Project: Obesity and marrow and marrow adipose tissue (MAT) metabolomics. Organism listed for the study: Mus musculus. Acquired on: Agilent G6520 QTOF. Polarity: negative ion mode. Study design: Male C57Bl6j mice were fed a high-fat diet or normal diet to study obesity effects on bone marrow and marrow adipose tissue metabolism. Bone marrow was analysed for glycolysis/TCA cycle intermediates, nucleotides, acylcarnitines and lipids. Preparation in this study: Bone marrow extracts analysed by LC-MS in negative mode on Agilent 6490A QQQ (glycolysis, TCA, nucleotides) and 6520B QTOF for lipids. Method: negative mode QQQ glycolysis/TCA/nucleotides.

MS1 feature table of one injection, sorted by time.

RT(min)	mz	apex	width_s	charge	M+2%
4.07	268.904	1.2e3	116	-	-
4.07	253.019	1.1e3	8	-	-
4.09	171.139	1.3e3	22	-	-
4.09	201.084	1.0e3	12	-	-
4.09	303.139	7.8e2	18	-	-
4.11	421.227	1.4e3	73	-	-
4.11	309.106	8.8e2	31	-	-
4.11	394.979	8.7e2	54	-	-
4.11	389.129	7.6e2	10	-	-
4.12	289.118	1.5e3	20	-	-
4.12	263.055	1.3e3	7	-	-
4.12	262.068	9.5e2	32	-	-
4.12	415.180	8.8e2	40	-	-
4.14	275.111	1.7e3	26	-	-
4.14	195.034	8.6e2	10	-	-
4.16	361.185	1.1e3	21	-	-
4.16	211.063	8.7e2	6	-	-
4.17	489.280	1.5e3	54	1	-
4.17	198.957	1.2e3	143	-	-
4.17	297.030	1.0e3	45	-	-
4.17	173.042	9.8e2	7	-	-
4.17	517.278	8.6e2	8	1	-
4.19	326.024	1.0e3	116	-	-
4.19	291.102	9.8e2	11	-	-
4.19	301.219	7.9e2	16	-	-
4.21	289.912	1.6e3	221	-	-
4.21	171.140	1.3e3	14	-	-
4.21	246.103	8.4e2	12	-	-
4.21	513.294	8.1e2	26	-	-
4.22	259.120	1.7e3	9	-	-
4.22	125.062	1.3e3	5	-	-
4.22	241.217	1.1e3	10	-	-
4.24	501.268	1.1e3	11	-	-
4.26	488.276	1.0e3	13	-	-
4.26	217.107	8.9e2	12	-	-
4.27	529.290	1.2e3	64	-	-
4.29	259.926	8.7e2	7	-	-
4.32	255.827	1.0e3	6	-	-
4.32	529.283	9.7e2	9	-	-
4.32	194.906	8.2e2	22	-	-
4.34	276.050	1.0e3	17	-	-
4.34	157.089	9.5e2	6	-	-
4.36	143.073	1.4e3	12	-	-
4.36	515.277	1.0e3	10	-	-
4.36	260.920	8.9e2	12	-	-
4.36	285.049	8.7e2	17	-	-
4.36	317.106	7.8e2	17	-	-
4.37	280.986	1.1e3	166	-	-
4.37	317.096	9.1e2	12	-	-
4.40	111.008	1.2e3	16	-	-
4.40	305.161	9.3e2	24	-	-
4.40	180.992	9.0e2	43	-	-
4.42	366.890	1.5e3	51	-	-
4.42	305.154	8.5e2	11	-	-
4.42	297.035	8.2e2	10	-	-
4.44	327.019	1.7e3	35	-	-
4.44	253.022	1.2e3	11	-	-
4.44	502.263	9.1e2	15	-	-
4.44	488.275	8.9e2	26	-	-
4.44	285.051	8.5e2	7	-	-
4.45	250.982	1.6e3	64	-	-
4.45	303.234	1.1e3	25	-	-
4.45	212.933	1.1e3	24	-	-
4.45	174.061	7.7e2	42	-	-
4.45	293.182	7.5e2	7	-	-
4.49	346.921	1.2e3	8	-	-
4.50	301.215	1.0e3	17	-	-
4.50	433.294	8.2e2	4	-	-
4.52	257.928	1.6e3	91	-	-
4.52	217.107	9.1e2	13	-	-
4.54	503.276	1.2e3	6	-	-
4.54	156.946	7.7e2	24	-	-
4.55	370.873	8.7e2	47	-	-
4.55	472.244	8.5e2	9	-	-
4.55	334.145	7.9e2	35	-	-
4.60	257.821	1.3e3	38	-	-
4.60	259.118	9.5e2	8	-	-
4.62	241.219	1.2e3	73	-	-
4.62	290.908	1.2e3	104	-	-
4.62	503.284	8.9e2	6	-	-
4.62	262.075	7.7e2	8	-	-
4.64	174.059	9.3e2	10	-	-
4.65	127.041	1.5e3	11	-	-
4.65	263.110	1.0e3	11	-	-
4.67	152.003	9.7e2	9	-	-
4.67	517.283	8.8e2	13	-	-
4.67	221.844	7.6e2	10	-	-
4.69	335.905	1.3e3	76	-	-
4.69	517.274	8.4e2	21	-	-
4.69	116.964	7.8e2	34	-	-
4.70	253.019	1.4e3	38	-	-
4.70	155.948	1.1e3	33	-	-
4.70	502.255	8.6e2	8	-	-
4.70	473.269	7.8e2	5	-	-
4.72	285.049	1.2e3	18	-	-
4.72	260.920	8.4e2	20	-	-
4.74	338.900	9.1e2	66	-	-
4.74	155.949	8.9e2	40	-	-
4.74	156.948	7.8e2	91	-	-
4.75	311.171	1.4e3	55	-	-
